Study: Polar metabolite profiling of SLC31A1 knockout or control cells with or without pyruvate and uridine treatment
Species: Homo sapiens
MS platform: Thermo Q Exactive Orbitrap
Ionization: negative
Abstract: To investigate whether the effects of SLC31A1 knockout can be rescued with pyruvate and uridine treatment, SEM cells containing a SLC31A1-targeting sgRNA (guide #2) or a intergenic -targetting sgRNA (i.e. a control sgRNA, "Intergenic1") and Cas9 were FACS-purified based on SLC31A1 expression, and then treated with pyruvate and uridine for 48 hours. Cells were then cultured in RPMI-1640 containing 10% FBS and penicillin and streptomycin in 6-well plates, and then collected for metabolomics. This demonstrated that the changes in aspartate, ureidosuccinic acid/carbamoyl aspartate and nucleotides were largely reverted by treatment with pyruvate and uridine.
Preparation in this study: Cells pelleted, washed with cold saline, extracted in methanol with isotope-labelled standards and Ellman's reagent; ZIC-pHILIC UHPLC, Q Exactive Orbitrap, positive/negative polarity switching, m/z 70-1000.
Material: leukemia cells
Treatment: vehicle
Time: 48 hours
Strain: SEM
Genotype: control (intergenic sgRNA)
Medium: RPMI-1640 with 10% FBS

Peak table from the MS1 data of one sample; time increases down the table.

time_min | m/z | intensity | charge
11.04 | 433.063 | 2.0e5 | 1
11.04 | 505.084 | 1.8e5 | -
11.04 | 96.009 | 1.5e5 | -
11.04 | 259.985 | 1.3e5 | -
11.04 | 134.047 | 1.3e5 | -
11.04 | 404.028 | 1.1e5 | -
11.04 | 435.115 | 9.7e4 | -
11.04 | 406.044 | 9.0e4 | -
11.04 | 558.085 | 7.2e4 | -
11.06 | 99.009 | 7.9e5 | -
11.06 | 135.025 | 3.9e5 | -
11.06 | 206.031 | 1.5e5 | -
11.06 | 172.958 | 1.4e5 | -
11.06 | 154.047 | 8.4e4 | -
11.06 | 421.042 | 7.3e4 | -
11.09 | 303.084 | 5.9e5 | 1
11.09 | 337.010 | 1.3e5 | -
11.09 | 368.977 | 9.7e4 | -
11.09 | 135.039 | 8.5e4 | -
11.09 | 571.081 | 8.3e4 | -
11.09 | 144.030 | 7.4e4 | -
11.09 | 280.961 | 7.2e4 | -
11.11 | 96.970 | 1.2e6 | -
11.11 | 184.986 | 2.5e5 | -
11.11 | 285.073 | 2.2e5 | -
11.14 | 334.011 | 1.4e6 | -
11.14 | 149.009 | 8.2e5 | -
11.14 | 246.990 | 4.6e5 | -
11.14 | 291.017 | 4.1e5 | -
11.14 | 343.031 | 4.0e5 | -
11.14 | 263.022 | 3.4e5 | -
11.14 | 108.004 | 3.1e5 | -
11.14 | 365.018 | 1.6e5 | -
11.14 | 245.994 | 9.5e4 | -
11.14 | 290.021 | 9.3e4 | -
11.14 | 262.025 | 7.6e4 | -
11.17 | 403.015 | 2.3e5 | 1
11.17 | 235.046 | 2.1e5 | -
11.17 | 239.004 | 9.3e4 | -
11.19 | 439.074 | 8.4e4 | -
11.19 | 337.047 | 2.0e5 | -
11.19 | 166.054 | 7.8e4 | -
11.21 | 610.037 | 1.3e5 | -
11.21 | 322.045 | 9.1e4 | -
11.22 | 265.057 | 2.9e5 | 1
11.22 | 135.026 | 2.7e5 | -
11.22 | 127.999 | 1.6e5 | -
11.22 | 241.036 | 1.1e5 | -
11.22 | 541.086 | 9.0e4 | 1
11.22 | 197.971 | 8.2e4 | -
11.24 | 128.035 | 1.2e6 | -
11.24 | 99.009 | 7.3e5 | -
11.24 | 87.009 | 5.3e5 | -
11.24 | 197.977 | 3.0e5 | -
11.24 | 365.037 | 2.5e5 | 1
11.24 | 426.070 | 2.4e5 | -
11.24 | 168.981 | 1.3e5 | -
11.24 | 495.044 | 1.2e5 | -
11.24 | 137.024 | 1.1e5 | -
11.24 | 140.035 | 7.5e4 | -
11.24 | 157.014 | 7.3e4 | -
11.27 | 483.044 | 4.0e5 | -
11.27 | 179.020 | 1.0e5 | -
11.27 | 170.010 | 1.0e5 | -
11.27 | 129.056 | 8.4e4 | -
11.29 | 482.047 | 8.8e4 | -
11.29 | 285.025 | 7.3e5 | 1
11.29 | 424.043 | 6.3e5 | -
11.29 | 100.988 | 5.0e5 | -
11.29 | 337.022 | 4.4e5 | 1
11.29 | 305.052 | 4.4e5 | -
11.29 | 291.053 | 2.1e5 | -
11.29 | 395.027 | 1.9e5 | -
11.29 | 295.068 | 1.9e5 | -
11.29 | 257.031 | 1.2e5 | -
11.29 | 197.913 | 1.2e5 | -
11.29 | 744.088 | 1.1e5 | -
11.29 | 439.054 | 9.5e4 | -
11.29 | 319.068 | 7.5e4 | -
11.29 | 345.047 | 7.1e4 | -
11.31 | 439.034 | 1.7e5 | -
11.32 | 87.009 | 8.1e5 | -
11.32 | 193.036 | 4.4e5 | -
11.32 | 197.996 | 3.0e5 | -
11.32 | 353.054 | 1.2e5 | -
11.32 | 381.078 | 1.2e5 | -
11.32 | 134.047 | 1.1e5 | -
11.32 | 237.025 | 1.0e5 | -
11.32 | 198.063 | 9.7e4 | -
11.32 | 107.991 | 9.6e4 | -
11.32 | 371.539 | 9.4e4 | 2
11.32 | 259.985 | 7.7e4 | -
11.32 | 189.021 | 7.5e4 | -
11.32 | 149.046 | 7.5e4 | -
11.32 | 99.020 | 7.5e4 | -
11.34 | 485.060 | 3.9e5 | -
11.34 | 426.042 | 3.5e5 | -
11.34 | 301.021 | 3.0e5 | 1
11.34 | 245.030 | 2.8e5 | -
11.34 | 417.052 | 1.5e5 | -
